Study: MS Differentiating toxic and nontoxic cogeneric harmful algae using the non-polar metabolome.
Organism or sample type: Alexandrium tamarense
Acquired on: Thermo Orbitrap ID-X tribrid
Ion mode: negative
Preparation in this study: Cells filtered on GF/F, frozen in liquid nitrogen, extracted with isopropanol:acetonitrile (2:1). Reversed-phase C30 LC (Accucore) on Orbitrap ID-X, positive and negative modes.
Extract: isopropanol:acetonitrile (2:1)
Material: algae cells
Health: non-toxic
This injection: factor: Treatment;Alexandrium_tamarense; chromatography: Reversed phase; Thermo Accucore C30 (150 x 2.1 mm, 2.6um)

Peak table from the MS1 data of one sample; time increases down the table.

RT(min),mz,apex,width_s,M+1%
2.61,911.585,2.5e5,8,50
2.61,896.590,2.0e5,4,60
2.61,623.370,1.6e5,2,-
2.61,590.427,1.2e5,2,-
2.61,847.521,1.1e5,7,-
2.62,853.580,4.5e5,4,67
2.62,1162.920,3.8e5,3,28
2.62,1033.575,2.9e5,7,-
2.62,785.449,2.4e5,4,71
2.62,683.427,1.7e5,4,-
2.62,820.558,1.7e5,3,-
2.62,895.554,1.4e5,7,69
2.62,1665.958,1.3e5,10,-
2.62,1365.976,1.3e5,15,-
2.62,860.493,1.2e5,3,-
2.62,439.391,1.1e5,2,-
2.63,459.363,5.7e5,4,32
2.63,729.178,5.0e5,2,-
2.63,375.315,4.9e5,2,-
2.63,619.345,3.4e5,3,-
2.63,477.344,3.3e5,3,-
2.63,159.975,2.8e5,3,-
2.63,1009.208,2.6e5,2,-
2.63,855.560,2.3e5,5,51
2.63,499.322,2.1e5,2,-
2.63,453.395,2.1e5,4,-
2.63,656.400,1.9e5,6,-
2.63,377.312,1.8e5,2,-
2.63,886.554,1.7e5,4,-
2.63,1123.186,1.7e5,2,-
2.63,495.443,1.3e5,3,-
2.63,956.611,1.2e5,3,-
2.63,681.375,1.1e5,3,-
2.63,156.981,1.1e5,3,-
2.64,355.158,6.8e5,2,-
2.64,1014.535,6.0e5,4,61
2.64,773.448,3.1e5,2,-
2.64,463.310,1.8e5,4,-
2.64,739.418,1.3e5,4,45
2.64,913.510,1.2e5,3,-
2.64,731.175,1.2e5,3,-
2.65,664.479,6.6e5,4,41
2.65,927.581,2.0e5,4,43
2.65,811.464,1.9e5,8,-
2.65,899.586,2.3e5,4,-
2.65,930.509,1.2e5,7,80
2.66,721.420,4.3e5,5,36
2.66,966.917,2.2e5,6,-
2.66,984.261,2.0e5,5,-
2.66,1185.768,2.0e5,4,103
2.66,255.233,1.5e5,8,-
2.66,985.278,1.4e5,5,-
2.66,844.535,1.3e5,3,-
2.66,967.908,1.0e5,5,-
2.67,788.485,1.9e5,2,-
2.67,902.549,1.9e5,4,60
2.67,883.591,1.9e5,6,-
2.67,688.482,1.5e5,4,-
2.67,959.007,1.4e5,4,-
2.67,673.344,1.3e5,4,-
2.68,992.522,3.2e5,5,82
2.68,597.390,2.5e5,6,-
2.68,748.429,1.8e5,6,68
2.68,425.306,1.5e5,3,-
2.68,1003.527,1.4e5,4,-
2.68,735.449,1.2e5,4,-
2.69,967.513,2.8e5,6,-
2.69,930.519,2.1e5,5,-
2.69,345.076,1.3e5,4,-
2.69,1693.985,1.2e5,4,-
2.70,981.582,2.6e5,6,68
2.70,837.548,2.5e5,7,-
2.70,581.369,1.2e5,3,-
2.71,860.376,1.7e5,3,-
2.71,1017.471,1.2e5,2,-
2.72,869.575,4.1e5,4,66
2.72,479.339,3.6e5,4,-
2.72,909.570,2.9e5,4,39
2.72,576.430,2.3e5,3,-
2.72,672.488,2.2e5,6,-
2.72,673.407,2.1e5,3,31
2.72,905.531,1.9e5,4,-
2.72,998.539,1.9e5,3,-
2.72,713.402,1.9e5,8,-
2.72,686.410,1.9e5,4,-
2.72,736.405,1.8e5,3,-
2.72,643.396,1.7e5,4,-
2.72,1954.198,1.6e5,2,-
2.72,485.349,1.6e5,5,-
2.72,627.401,1.5e5,4,-
2.72,653.427,1.4e5,3,-
2.72,681.458,1.3e5,3,-
2.72,948.585,1.3e5,3,-
2.72,712.500,1.2e5,2,-
2.72,763.447,1.1e5,4,-
2.73,775.477,6.5e5,3,44
2.73,769.466,6.2e5,4,52
2.73,774.516,4.8e5,3,67
2.73,853.478,4.8e5,3,42
2.73,913.601,4.7e5,3,42
2.73,668.511,4.1e5,4,48
2.73,1303.670,4.0e5,3,79
2.73,839.520,3.5e5,3,45
2.73,867.559,3.1e5,4,48
2.73,932.590,3.0e5,4,71
2.73,870.454,3.0e5,4,49
2.73,381.174,2.8e5,2,-
2.73,732.434,2.5e5,3,-
2.73,857.506,2.5e5,5,-
2.73,714.498,2.4e5,3,-
2.73,838.552,2.4e5,4,-
2.73,1212.916,2.3e5,6,-
2.73,734.413,2.2e5,3,-
2.73,922.570,2.0e5,2,-
2.73,669.412,2.0e5,3,-
2.73,527.396,1.8e5,3,-
2.73,869.506,1.6e5,5,-
2.73,477.326,1.6e5,6,-
2.73,156.981,1.6e5,4,-
2.73,684.505,1.6e5,3,-
2.73,676.464,1.5e5,3,-
2.73,920.611,1.5e5,3,-
2.73,936.606,1.3e5,3,-
2.73,467.411,1.3e5,2,-
2.73,293.176,1.3e5,4,-
2.73,687.448,1.1e5,7,-
2.73,686.503,1.1e5,3,-
2.73,737.463,1.1e5,7,-
2.74,855.595,5.1e5,3,57
2.74,492.370,4.5e5,3,-
2.74,780.522,4.5e5,2,-
2.74,809.449,4.4e5,3,63
2.74,159.975,3.9e5,3,-
2.74,649.408,3.4e5,2,-
2.74,684.488,2.2e5,3,61
2.74,299.259,2.0e5,3,-
2.74,698.503,1.8e5,3,70
2.74,927.617,1.8e5,3,-
2.74,681.412,1.6e5,3,-
2.74,803.496,1.5e5,2,-
2.74,624.456,1.4e5,5,-
2.74,156.066,1.2e5,3,-
2.74,696.395,1.0e5,3,-
2.75,757.466,6.5e5,3,35
2.75,1131.754,6.3e5,2,-
2.75,765.456,3.9e5,3,-
2.75,1107.736,3.1e5,2,66
2.75,682.472,2.5e5,2,68
2.75,1023.224,2.2e5,2,-
2.75,759.482,2.1e5,3,-
2.75,684.431,1.9e5,7,-
2.75,716.421,1.8e5,5,-
2.75,667.396,1.7e5,4,-
2.75,731.413,1.6e5,3,-
2.75,629.380,1.5e5,2,-
2.75,727.417,1.3e5,4,-
2.75,1165.618,1.1e5,3,-
2.76,697.407,6.2e5,8,51
2.76,1566.934,4.1e5,2,-
2.76,738.457,3.0e5,2,-
2.76,1565.931,2.4e5,2,-
2.76,1133.760,1.3e5,3,-
2.76,1643.052,2.4e5,5,103
2.76,1629.065,1.3e5,7,-
2.77,818.083,3.9e5,4,-
2.77,804.925,3.5e5,4,-
2.77,202.993,1.9e5,4,-
2.77,805.916,1.8e5,4,-
2.77,819.097,1.1e5,5,-
2.78,683.427,4.1e5,7,-
2.78,671.428,3.6e5,4,49
2.78,851.564,3.3e5,6,61
2.78,509.277,2.4e5,3,-
2.78,1723.007,2.3e5,3,-
2.78,273.187,2.1e5,5,-
2.78,798.917,1.8e5,4,-
2.78,824.311,1.8e5,4,-
2.78,991.520,1.2e5,3,-
2.79,623.453,3.3e5,4,-
2.79,838.548,1.8e5,3,-
2.79,663.365,1.6e5,5,-
2.79,480.370,1.1e5,3,-
2.80,858.574,6.6e5,7,48
2.80,866.470,3.1e5,4,41
2.80,839.459,2.9e5,4,52
2.80,923.448,2.3e5,4,-
2.80,698.521,2.1e5,4,-
2.80,1262.914,1.4e5,7,-
2.80,696.488,1.3e5,5,-
2.80,694.490,1.1e5,4,-
2.80,1646.922,1.1e5,5,-
2.81,682.526,5.1e5,4,64
2.81,1627.055,3.0e5,5,80
2.81,457.402,2.7e5,3,-
2.81,897.570,2.6e5,8,-
2.81,839.551,2.6e5,2,-
2.81,1013.549,2.3e5,3,78
2.81,766.449,1.1e5,3,-
2.81,323.013,1.1e5,3,-
2.82,800.533,3.5e5,3,-
